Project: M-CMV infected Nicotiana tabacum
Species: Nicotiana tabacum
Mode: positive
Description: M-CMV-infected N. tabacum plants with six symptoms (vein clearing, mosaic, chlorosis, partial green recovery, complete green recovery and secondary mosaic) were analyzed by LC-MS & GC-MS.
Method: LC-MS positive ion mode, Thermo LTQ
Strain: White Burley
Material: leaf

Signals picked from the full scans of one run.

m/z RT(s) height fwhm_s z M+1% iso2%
312.3 275 1.9e4 2 - - -
215.2 275 1.6e4 3 - - -
290.3 275 1.5e4 3 - - -
311.3 275 1.3e4 4 - - -
684.5 275 1.0e4 4 - - -
288.1 276 2.9e4 2 - - -
286.6 276 1.6e4 5 - - -
294.3 276 1.3e4 2 - - -
293.3 276 2.8e4 2 - - -
272.2 276 1.7e4 2 - - -
255.2 276 1.7e4 6 - - -
827.5 277 2.2e4 2 - - -
462.4 277 1.3e4 4 - - -
586.4 277 1.2e4 2 - - -
439.1 277 4.6e4 2 - - -
240.2 277 1.5e4 3 - - -
432.4 277 1.4e4 2 - - -
882.3 277 1.2e4 13 - - -
247.2 277 1.1e4 5 - - -
268.2 277 3.5e4 4 - - -
230.2 277 3.3e4 2 - - -
440.0 277 2.9e4 2 1 41 -
134.2 277 2.3e4 2 - - -
133.0 277 1.9e4 72 - - -
434.8 277 1.9e4 3 - - -
282.2 277 1.6e4 6 - - -
340.1 277 1.3e4 2 - - -
224.1 278 3.7e4 3 - - -
254.2 278 2.4e4 3 - - -
808.2 278 1.8e4 2 - - -
105.2 278 2.6e4 4 - - -
238.3 278 1.3e4 4 - - -
473.4 279 4.3e4 2 - - -
395.3 279 3.7e4 2 - - -
373.3 279 3.2e4 2 - - -
371.2 279 2.4e4 4 - - -
372.2 279 2.3e4 2 - - -
393.3 279 2.2e4 4 - - -
396.4 279 2.1e4 2 - - -
465.3 279 2.0e4 2 - - -
386.3 279 1.7e4 3 - - -
387.3 279 1.4e4 4 - - -
475.5 279 1.3e4 3 - - -
563.6 279 1.1e4 7 - - -
703.0 279 1.1e4 3 - - -
703.8 279 9.9e3 9 - - -
327.4 279 2.3e4 2 - - -
325.4 279 2.0e4 3 - - -
326.3 279 1.8e4 3 - - -
220.2 279 1.6e4 4 - - -
374.3 279 1.5e4 3 - - -
308.3 279 1.1e4 8 - - -
256.2 279 2.8e4 2 - - -
261.2 279 1.5e4 3 - - -
585.4 279 1.2e4 3 1 47 -
794.3 280 2.6e4 5 - - -
536.2 280 1.4e4 4 - - -
257.2 280 1.3e4 4 - - -
416.3 280 1.0e4 3 - - -
426.3 280 4.7e4 2 1 24 -
313.4 280 3.6e4 3 - - -
329.5 280 2.9e4 2 - - -
338.3 280 2.5e4 2 - - -
270.3 280 2.3e4 2 - - -
358.3 280 1.8e4 2 - - -
431.3 280 1.7e4 2 - - -
335.2 280 1.5e4 2 - - -
284.3 280 1.4e4 4 - - -
322.3 280 1.3e4 4 - - -
578.8 280 1.1e4 7 - - -
330.2 281 5.4e4 3 - - -
267.4 281 2.4e4 2 - - -
500.4 281 1.1e4 5 - - -
219.2 281 1.0e4 11 - - -
323.3 281 1.0e4 10 - - -
539.3 281 1.1e4 5 - - -
519.3 281 9.9e3 5 - - -
471.4 282 2.9e4 2 1 31 -
523.4 282 2.6e4 4 - - -
441.5 282 2.1e4 7 - - -
363.4 282 2.1e4 2 - - -
465.8 282 1.5e4 3 - - -
518.2 282 1.5e4 2 - - -
467.3 282 1.2e4 5 - - -
436.3 282 5.1e4 4 - - -
390.4 282 2.3e4 2 - - -
157.1 282 1.6e4 18 - - -
412.4 282 1.4e4 2 - - -
734.2 282 1.3e4 6 - - -
107.0 282 1.2e4 12 - - -
695.4 282 1.2e4 4 - - -
435.6 282 1.0e4 6 - - -
235.2 283 4.4e4 2 - - -
389.3 283 2.6e4 2 - - -
411.4 283 1.6e4 3 - - -
479.4 283 2.1e4 2 - - -
174.1 283 1.6e4 6 - - -
223.1 284 3.8e4 3 - - -
345.3 284 1.4e4 5 - - -
339.4 284 3.6e4 2 - - -
